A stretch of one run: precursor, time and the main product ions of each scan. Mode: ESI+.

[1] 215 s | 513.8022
89.060 (100) | 113.057 (13) | 133.085 (90) | 139.041 (14) | 161.108 (12) | 163.075 (12) | 165.126 (12) | 177.112 (94) | 221.136 (68) | 227.085 (14) | 233.082 (21) | 250.039 (20) | 254.150 (18) | 265.164 (22) | 282.186 (13) | 283.180 (40) | 297.140 (14) | 309.186 (21) | 313.084 (12) | 315.135 (14) | 318.211 (14) | 319.152 (19) | 340.213 (20) | 353.218 (12) | 469.211 (13) | 481.247 (20) | 494.797 (13) | 497.147 (14) | 505.289 (16) | 505.788 (31) | 507.277 (13) | 511.254 (12) | 513.801 (33)

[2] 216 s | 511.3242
89.060 (30) | 103.040 (15) | 113.057 (12) | 133.088 (100) | 143.104 (15) | 157.096 (17) | 175.096 (14) | 177.110 (74) | 181.049 (16) | 183.095 (13) | 189.045 (13) | 199.058 (10) | 199.094 (10) | 221.141 (17) | 227.122 (11) | 232.130 (15) | 248.095 (15) | 248.128 (11) | 251.128 (22) | 265.170 (15) | 267.154 (11) | 273.162 (11) | 277.099 (16) | 283.171 (10) | 289.067 (13) | 314.069 (10) | 371.233 (12) | 372.111 (12) | 477.283 (14) | 481.792 (10) | 491.272 (10) | 502.817 (12) | 509.261 (15) | 511.327 (18)

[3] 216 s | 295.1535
126.150 (15) | 135.086 (56) | 142.095 (60) | 148.126 (49) | 161.089 (39) | 167.081 (73) | 175.143 (40) | 213.076 (61) | 219.104 (100) | 231.189 (68) | 237.104 (67) | 237.137 (36) | 241.090 (17) | 259.137 (43) | 275.172 (75) | 275.196 (87) | 277.145 (55) | 277.180 (73) | 279.149 (57) | 293.174 (63)

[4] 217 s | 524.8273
89.059 (79) | 90.065 (10) | 117.092 (23) | 118.083 (9) | 133.086 (100) | 139.079 (16) | 140.069 (12) | 169.080 (10) | 175.092 (8) | 177.111 (66) | 190.087 (8) | 193.058 (8) | 203.129 (11) | 221.136 (20) | 232.130 (10) | 239.067 (8) | 241.075 (10) | 247.143 (8) | 283.173 (9) | 283.196 (7) | 287.084 (7) | 309.184 (8) | 331.186 (8) | 344.222 (9) | 349.162 (8) | 371.242 (11) | 397.244 (12) | 401.101 (8) | 472.286 (12) | 479.239 (10) | 506.073 (10) | 516.313 (23)

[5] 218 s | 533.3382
89.058 (42) | 109.067 (12) | 125.092 (9) | 133.087 (100) | 144.112 (15) | 167.073 (10) | 171.120 (9) | 177.109 (60) | 179.103 (11) | 183.094 (10) | 189.122 (10) | 221.136 (37) | 228.989 (10) | 230.153 (11) | 232.135 (13) | 243.160 (11) | 247.106 (9) | 252.162 (15) | 254.156 (11) | 256.162 (10) | 276.162 (11) | 283.181 (19) | 289.158 (9) | 291.117 (15) | 325.104 (11) | 380.151 (11) | 380.222 (9) | 409.242 (10) | 421.218 (9) | 483.272 (13) | 485.234 (12) | 515.382 (10) | 525.831 (16) | 527.310 (18) | 527.805 (15) | 530.297 (12)

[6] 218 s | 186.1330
97.104 (35) | 140.111 (15) | 145.106 (9) | 147.087 (22) | 163.112 (100) | 169.078 (14) | 181.124 (35) | 181.953 (20) | 186.132 (57)

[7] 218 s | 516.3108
89.054 (16) | 111.015 (10) | 127.074 (13) | 133.087 (100) | 134.092 (12) | 151.075 (16) | 175.096 (21) | 177.110 (58) | 178.109 (11) | 179.100 (10) | 181.090 (11) | 187.086 (13) | 221.137 (22) | 223.141 (13) | 239.151 (14) | 243.152 (18) | 260.100 (12) | 262.157 (9) | 265.164 (17) | 273.087 (15) | 279.126 (10) | 319.149 (11) | 327.206 (40) | 335.194 (12) | 337.163 (9) | 347.146 (12) | 371.236 (11) | 376.239 (12) | 379.228 (12) | 381.241 (13) | 407.176 (12) | 471.201 (16) | 485.189 (10) | 492.071 (11) | 509.798 (12) | 513.268 (11)

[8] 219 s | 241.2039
81.071 (11) | 84.082 (18) | 85.064 (17) | 97.065 (14) | 123.116 (57) | 123.148 (10) | 153.101 (17) | 157.008 (10) | 163.117 (9) | 164.113 (22) | 165.090 (29) | 169.081 (15) | 177.089 (14) | 181.132 (17) | 203.128 (19) | 205.121 (18) | 222.113 (6) | 223.136 (27) | 223.166 (22) | 225.110 (20) | 241.201 (100)

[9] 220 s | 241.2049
95.085 (49) | 99.043 (36) | 121.104 (68) | 123.115 (100) | 124.122 (54) | 131.083 (56) | 137.091 (54) | 140.140 (55) | 151.118 (85) | 172.109 (49) | 181.123 (98) | 197.115 (66) | 204.148 (37) | 205.079 (49) | 207.134 (45) | 209.009 (36) | 223.138 (34) | 225.160 (63) | 239.174 (53)

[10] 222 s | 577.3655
89.058 (50) | 123.048 (24) | 131.068 (17) | 133.085 (100) | 165.096 (21) | 165.132 (35) | 176.149 (17) | 177.113 (44) | 178.122 (16) | 208.139 (21) | 209.090 (17) | 221.136 (17) | 221.154 (18) | 231.137 (20) | 232.132 (25) | 263.080 (21) | 279.103 (17) | 293.087 (18) | 309.187 (24) | 310.204 (19) | 320.182 (16) | 327.203 (26) | 339.115 (16) | 345.161 (18) | 365.186 (17) | 371.146 (18) | 397.274 (16) | 410.172 (17) | 415.248 (21) | 463.228 (16) | 477.168 (19) | 568.864 (18) | 569.315 (24) | 569.351 (31) | 571.336 (16) | 571.859 (25)

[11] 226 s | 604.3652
89.062 (29) | 103.037 (8) | 117.088 (18) | 133.085 (100) | 135.107 (8) | 175.110 (8) | 176.095 (11) | 177.111 (66) | 179.122 (12) | 196.080 (11) | 206.064 (10) | 208.141 (8) | 217.083 (9) | 221.137 (12) | 223.152 (8) | 238.115 (8) | 239.146 (25) | 247.127 (8) | 253.105 (8) | 265.174 (10) | 266.169 (9) | 268.166 (10) | 271.093 (10) | 283.169 (9) | 307.171 (14) | 309.195 (14) | 321.128 (8) | 327.196 (8) | 351.193 (10) | 371.247 (11) | 375.158 (9) | 375.259 (10) | 393.125 (10) | 402.097 (12) | 527.289 (12) | 572.348 (9)

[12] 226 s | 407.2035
89.058 (10) | 90.061 (10) | 125.095 (9) | 131.071 (9) | 157.086 (9) | 165.091 (13) | 175.076 (6) | 177.109 (43) | 191.067 (6) | 201.128 (9) | 203.113 (9) | 205.066 (9) | 207.101 (13) | 221.134 (7) | 234.124 (10) | 236.135 (7) | 243.121 (8) | 249.111 (18) | 252.127 (6) | 257.032 (13) | 265.142 (7) | 269.121 (8) | 301.164 (9) | 315.172 (8) | 328.198 (5) | 353.166 (6) | 353.248 (12) | 370.194 (12) | 370.236 (13) | 373.190 (11) | 373.228 (10) | 377.194 (12) | 389.228 (8) | 393.433 (7) | 405.192 (20) | 407.202 (100)

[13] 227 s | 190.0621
125.095 (7) | 131.081 (21) | 155.107 (18) | 157.032 (19) | 162.952 (11) | 167.976 (10) | 172.135 (12) | 173.096 (9) | 173.128 (14) | 175.036 (12) | 190.062 (100)

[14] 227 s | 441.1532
86.096 (12) | 89.060 (20) | 95.049 (13) | 111.076 (9) | 117.090 (14) | 133.087 (10) | 143.104 (8) | 167.082 (10) | 177.062 (11) | 179.068 (9) | 179.116 (7) | 193.117 (7) | 207.058 (8) | 210.117 (10) | 214.988 (7) | 245.192 (12) | 251.126 (7) | 252.093 (11) | 255.125 (12) | 257.042 (11) | 258.190 (7) | 281.182 (13) | 289.182 (7) | 291.154 (9) | 295.148 (7) | 317.163 (7) | 388.147 (8) | 394.186 (7) | 396.215 (7) | 407.209 (7) | 409.183 (7) | 423.200 (11) | 423.272 (6) | 425.268 (7) | 439.252 (10) | 441.155 (100)

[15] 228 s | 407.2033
167.067 (14) | 177.067 (13) | 177.111 (12) | 178.068 (11) | 191.113 (8) | 200.114 (7) | 203.142 (8) | 207.101 (9) | 209.161 (15) | 231.122 (11) | 233.119 (16) | 234.114 (9) | 247.126 (9) | 249.111 (9) | 249.148 (9) | 251.133 (30) | 252.131 (9) | 253.129 (9) | 265.138 (9) | 275.170 (9) | 291.108 (7) | 293.130 (7) | 293.171 (10) | 305.149 (14) | 307.133 (9) | 319.151 (10) | 329.143 (9) | 353.230 (7) | 371.181 (9) | 373.251 (10) | 387.203 (9) | 388.294 (9) | 389.190 (19) | 390.197 (9) | 405.188 (14) | 407.202 (100)

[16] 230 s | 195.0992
123.083 (100) | 125.067 (90) | 134.094 (69) | 177.128 (73) | 179.083 (96)

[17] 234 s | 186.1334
89.043 (5) | 91.038 (7) | 127.093 (16) | 145.104 (7) | 162.099 (6) | 163.114 (100) | 164.118 (14) | 167.088 (5) | 167.108 (8) | 169.078 (4) | 172.063 (8) | 181.125 (33) | 182.134 (8) | 186.130 (61)

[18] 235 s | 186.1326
81.071 (9) | 107.055 (4) | 128.100 (4) | 145.103 (13) | 163.114 (74) | 164.016 (3) | 164.121 (15) | 167.107 (3) | 168.098 (7) | 169.138 (3) | 170.129 (7) | 181.072 (4) | 181.127 (35) | 186.130 (100)

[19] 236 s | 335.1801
91.056 (6) | 95.086 (5) | 107.083 (6) | 133.096 (5) | 139.073 (4) | 145.101 (7) | 165.124 (3) | 176.115 (6) | 217.114 (4) | 217.158 (8) | 219.038 (5) | 229.141 (5) | 237.104 (5) | 250.154 (4) | 254.067 (5) | 273.082 (6) | 277.142 (9) | 283.088 (3) | 299.084 (4) | 300.153 (6) | 300.186 (6) | 301.066 (5) | 317.189 (4) | 319.295 (5) | 320.159 (3) | 335.181 (100)

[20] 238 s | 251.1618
147.121 (3) | 167.107 (14) | 193.119 (9) | 209.109 (5) | 235.093 (7) | 235.157 (8) | 239.059 (8) | 251.160 (100)

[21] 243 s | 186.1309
79.021 (5) | 93.034 (5) | 145.105 (16) | 163.115 (100) | 164.116 (16) | 168.110 (4) | 181.128 (27) | 181.951 (7) | 182.127 (5) | 186.131 (64)

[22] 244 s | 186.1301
101.039 (4) | 127.094 (17) | 135.079 (5) | 145.102 (17) | 159.969 (6) | 163.114 (100) | 164.118 (27) | 179.962 (7) | 181.127 (44) | 182.127 (10) | 183.123 (10) | 186.130 (73)

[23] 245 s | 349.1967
99.046 (6) | 101.064 (6) | 105.070 (4) | 109.099 (6) | 117.057 (5) | 123.086 (8) | 133.065 (5) | 141.090 (16) | 159.099 (5) | 160.080 (7) | 169.082 (4) | 176.154 (5) | 183.096 (4) | 189.967 (4) | 205.117 (6) | 205.156 (4) | 209.097 (6) | 217.075 (5) | 221.151 (5) | 228.107 (8) | 229.090 (4) | 249.110 (4) | 259.087 (5) | 265.166 (8) | 273.146 (3) | 278.051 (5) | 291.151 (10) | 309.215 (4) | 311.201 (7) | 315.156 (5) | 329.165 (6) | 331.192 (7) | 333.174 (5) | 333.295 (8) | 347.186 (8) | 349.197 (100)

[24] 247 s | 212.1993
106.071 (65) | 135.116 (62) | 149.060 (66) | 152.042 (31) | 155.147 (74) | 156.142 (37) | 175.143 (74) | 176.146 (48) | 180.077 (50) | 189.024 (13) | 193.158 (34) | 194.806 (17) | 195.132 (100) | 206.971 (44)

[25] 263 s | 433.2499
97.100 (6) | 101.059 (7) | 123.080 (5) | 125.099 (4) | 155.111 (6) | 161.130 (4) | 168.077 (6) | 175.112 (5) | 181.048 (6) | 181.121 (4) | 189.166 (6) | 208.072 (5) | 209.076 (5) | 225.079 (9) | 226.083 (8) | 227.129 (49) | 228.132 (9) | 245.138 (100) | 246.142 (4) | 253.145 (5) | 265.075 (5) | 271.172 (4) | 291.149 (5) | 319.115 (5) | 332.118 (5) | 374.204 (5) | 397.217 (15) | 397.278 (7) | 398.219 (11) | 399.209 (6) | 413.176 (5) | 413.266 (4) | 415.230 (31) | 416.236 (14) | 417.236 (7) | 431.228 (6)

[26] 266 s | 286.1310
89.113 (12) | 127.110 (10) | 139.071 (13) | 143.104 (21) | 155.084 (14) | 181.125 (8) | 200.068 (24) | 204.057 (19) | 231.040 (18) | 231.173 (17) | 239.033 (15) | 249.154 (24) | 249.176 (13) | 251.193 (10) | 255.098 (7) | 267.161 (23) | 267.192 (10) | 271.187 (11) | 286.127 (100)

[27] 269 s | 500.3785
89.060 (42) | 99.044 (17) | 107.085 (23) | 118.096 (17) | 133.088 (57) | 165.094 (19) | 166.096 (22) | 171.116 (21) | 175.132 (61) | 177.109 (32) | 179.151 (18) | 181.083 (18) | 192.081 (19) | 196.085 (22) | 205.083 (18) | 207.058 (20) | 210.113 (17) | 221.138 (50) | 227.131 (30) | 227.160 (20) | 247.146 (17) | 249.111 (25) | 251.084 (29) | 263.100 (25) | 263.127 (39) | 277.099 (28) | 285.050 (18) | 331.229 (20) | 333.156 (22) | 393.220 (23) | 467.248 (21) | 471.167 (17) | 481.226 (17) | 483.359 (100) | 484.353 (37) | 500.371 (55)

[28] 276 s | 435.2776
92.057 (35) | 93.068 (59) | 123.039 (50) | 133.088 (100) | 135.040 (29) | 152.122 (38) | 158.106 (48) | 165.089 (53) | 169.108 (33) | 177.112 (96) | 195.096 (50) | 209.084 (33) | 214.113 (46) | 230.159 (38) | 231.125 (46) | 233.116 (34) | 233.150 (35) | 237.110 (38) | 243.138 (35) | 245.089 (54) | 257.145 (51) | 261.143 (41) | 265.157 (35) | 293.132 (39) | 313.160 (34) | 341.171 (33) | 375.209 (32) | 377.237 (50) | 399.242 (40) | 401.249 (72) | 415.185 (36) | 416.233 (58) | 417.265 (69) | 421.262 (52) | 433.223 (82) | 433.257 (76)

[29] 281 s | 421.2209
85.101 (12) | 95.044 (9) | 163.107 (11) | 165.084 (8) | 167.072 (7) | 187.128 (9) | 192.077 (9) | 201.126 (11) | 202.130 (9) | 203.105 (13) | 209.145 (7) | 211.095 (50) | 213.109 (8) | 217.157 (7) | 233.114 (21) | 237.150 (7) | 240.234 (54) | 243.120 (6) | 243.151 (11) | 251.120 (7) | 257.186 (9) | 260.170 (10) | 261.140 (16) | 308.155 (14) | 343.180 (13) | 357.208 (8) | 363.211 (12) | 385.236 (7) | 389.236 (7) | 401.236 (11) | 403.275 (7) | 416.049 (8) | 419.228 (20) | 419.269 (27) | 419.310 (8) | 421.218 (100)

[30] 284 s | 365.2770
85.031 (23) | 95.050 (32) | 107.042 (24) | 123.040 (27) | 123.083 (22) | 165.097 (21) | 175.112 (21) | 179.102 (23) | 201.158 (20) | 207.136 (22) | 209.072 (29) | 235.130 (18) | 240.255 (20) | 248.171 (32) | 249.072 (18) | 249.143 (20) | 249.169 (33) | 251.179 (30) | 254.119 (21) | 262.222 (25) | 265.076 (18) | 267.124 (43) | 277.102 (20) | 281.159 (23) | 303.096 (28) | 303.203 (19) | 305.183 (18) | 307.268 (100) | 309.250 (20) | 313.667 (23) | 329.250 (22) | 343.137 (20) | 349.235 (19) | 363.176 (18) | 363.229 (25) | 363.292 (20)

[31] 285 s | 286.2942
109.062 (4) | 121.097 (4) | 153.092 (4) | 209.092 (5) | 240.233 (100) | 241.237 (14) | 249.165 (4) | 286.292 (24)

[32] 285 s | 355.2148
125.094 (18) | 139.115 (27) | 140.960 (10) | 149.091 (16) | 150.107 (21) | 166.067 (14) | 167.107 (100) | 168.106 (7) | 173.137 (20) | 181.095 (16) | 189.090 (19) | 203.039 (17) | 203.179 (17) | 223.033 (14) | 253.192 (12) | 255.123 (13) | 257.186 (14) | 279.085 (14) | 285.258 (12) | 293.076 (12) | 296.002 (14) | 321.201 (12) | 329.114 (7) | 335.242 (11) | 353.192 (18) | 353.223 (5)

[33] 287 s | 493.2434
95.050 (13) | 121.063 (10) | 123.087 (15) | 135.119 (9) | 151.030 (9) | 165.123 (9) | 169.131 (9) | 175.069 (8) | 177.114 (8) | 181.102 (13) | 182.106 (8) | 183.111 (11) | 197.041 (9) | 209.164 (8) | 211.131 (8) | 221.139 (17) | 225.090 (9) | 247.128 (9) | 251.162 (10) | 255.045 (10) | 255.136 (11) | 271.161 (13) | 286.198 (9) | 315.167 (11) | 319.101 (8) | 337.180 (9) | 352.134 (12) | 417.255 (8) | 419.204 (8) | 441.273 (8) | 455.318 (15) | 459.265 (10) | 477.323 (12) | 491.244 (22) | 491.296 (12) | 493.239 (100)

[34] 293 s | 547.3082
95.047 (18) | 101.060 (17) | 109.104 (37) | 125.097 (34) | 133.085 (27) | 175.096 (22) | 177.113 (30) | 189.115 (46) | 195.140 (18) | 213.105 (40) | 227.125 (37) | 239.149 (23) | 245.141 (57) | 251.128 (19) | 281.129 (19) | 333.163 (29) | 341.198 (51) | 350.208 (18) | 359.209 (45) | 360.215 (24) | 369.226 (52) | 373.212 (24) | 383.209 (26) | 387.208 (27) | 388.203 (23) | 388.260 (27) | 401.216 (37) | 403.259 (18) | 415.232 (29) | 489.249 (19) | 511.298 (34) | 513.301 (20) | 529.305 (100) | 530.309 (47) | 545.252 (34) | 545.347 (33)

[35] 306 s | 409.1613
99.046 (67) | 107.089 (85) | 123.115 (51) | 149.089 (90) | 171.021 (74) | 174.139 (56) | 177.086 (53) | 181.120 (90) | 190.115 (82) | 191.104 (60) | 193.121 (64) | 204.149 (45) | 223.101 (60) | 225.031 (47) | 233.130 (67) | 237.114 (72) | 239.093 (53) | 239.160 (32) | 248.088 (62) | 249.109 (51) | 249.144 (100) | 263.132 (83) | 265.146 (68) | 277.216 (31) | 304.212 (44) | 307.199 (55) | 309.170 (53) | 317.203 (41) | 342.952 (48) | 357.240 (39) | 365.126 (43) | 373.162 (53) | 389.234 (62) | 390.199 (62) | 392.239 (56) | 407.204 (87)

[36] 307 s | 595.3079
80.059 (11) | 97.066 (11) | 107.072 (8) | 109.061 (9) | 141.089 (7) | 143.108 (8) | 144.079 (9) | 159.110 (8) | 164.121 (8) | 167.103 (8) | 177.114 (19) | 189.115 (7) | 221.082 (7) | 265.141 (7) | 265.160 (9) | 275.139 (8) | 281.161 (9) | 289.192 (9) | 295.199 (7) | 300.166 (7) | 320.273 (8) | 323.157 (9) | 367.245 (7) | 383.176 (9) | 407.198 (13) | 409.228 (13) | 413.425 (8) | 421.265 (9) | 424.202 (9) | 481.237 (7) | 491.307 (8) | 523.354 (8) | 540.366 (7) | 559.373 (18) | 593.337 (37) | 595.306 (100)

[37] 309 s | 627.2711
95.087 (13) | 99.041 (14) | 103.035 (15) | 113.060 (17) | 125.099 (12) | 161.094 (14) | 177.092 (15) | 181.088 (15) | 191.142 (12) | 213.129 (20) | 223.059 (16) | 227.064 (19) | 227.123 (29) | 253.143 (15) | 263.087 (13) | 276.163 (13) | 301.090 (13) | 301.232 (13) | 303.200 (20) | 317.268 (12) | 347.238 (18) | 381.192 (18) | 401.148 (17) | 425.239 (18) | 431.165 (18) | 440.178 (16) | 452.265 (15) | 453.171 (21) | 457.171 (14) | 469.237 (19) | 479.221 (14) | 613.366 (20) | 624.033 (26) | 625.236 (13) | 625.343 (46) | 627.277 (100)

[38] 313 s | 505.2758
117.096 (10) | 123.043 (8) | 160.113 (5) | 163.115 (8) | 173.135 (6) | 183.104 (6) | 195.119 (9) | 201.123 (12) | 247.169 (8) | 249.151 (7) | 263.133 (7) | 272.022 (6) | 289.181 (7) | 297.162 (7) | 299.120 (8) | 299.198 (6) | 303.136 (8) | 314.221 (8) | 317.178 (38) | 318.176 (8) | 318.235 (10) | 319.191 (7) | 321.175 (7) | 321.213 (9) | 344.297 (8) | 345.213 (8) | 400.213 (8) | 403.204 (6) | 454.343 (7) | 469.335 (8) | 487.190 (6) | 502.313 (6) | 502.345 (9) | 503.288 (19) | 503.342 (10) | 505.279 (100)

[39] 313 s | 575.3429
97.100 (11) | 123.048 (9) | 155.102 (11) | 171.099 (42) | 189.110 (56) | 193.121 (9) | 213.112 (11) | 227.125 (100) | 228.128 (13) | 237.155 (13) | 243.220 (9) | 245.137 (46) | 246.150 (9) | 259.169 (18) | 277.175 (10) | 277.213 (11) | 295.188 (11) | 311.223 (15) | 369.230 (62) | 370.232 (18) | 383.206 (10) | 387.238 (73) | 388.239 (17) | 399.234 (17) | 403.235 (10) | 415.233 (89) | 416.220 (10) | 433.238 (9) | 435.240 (9) | 531.335 (9) | 539.340 (15) | 557.185 (9) | 557.339 (64) | 558.326 (13) | 573.308 (13) | 573.350 (13)

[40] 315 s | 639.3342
89.062 (9) | 93.069 (13) | 95.047 (10) | 133.083 (11) | 135.112 (9) | 141.087 (10) | 163.064 (11) | 179.105 (9) | 194.124 (14) | 209.152 (23) | 211.096 (11) | 223.137 (10) | 223.160 (12) | 227.132 (14) | 229.140 (10) | 236.101 (15) | 244.137 (12) | 253.091 (9) | 265.102 (10) | 269.193 (17) | 279.010 (11) | 283.151 (15) | 308.204 (10) | 312.138 (9) | 399.238 (12) | 450.312 (10) | 451.216 (10) | 464.229 (15) | 481.281 (9) | 482.271 (10) | 499.301 (10) | 623.327 (10) | 636.376 (11) | 637.336 (14) | 637.379 (10) | 639.334 (100)

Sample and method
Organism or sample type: Homo sapiens
Acquired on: maXis
Preparation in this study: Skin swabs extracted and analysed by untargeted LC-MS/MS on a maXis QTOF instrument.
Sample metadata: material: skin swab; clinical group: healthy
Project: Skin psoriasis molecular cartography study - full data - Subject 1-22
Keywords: Skin, Psoriasis
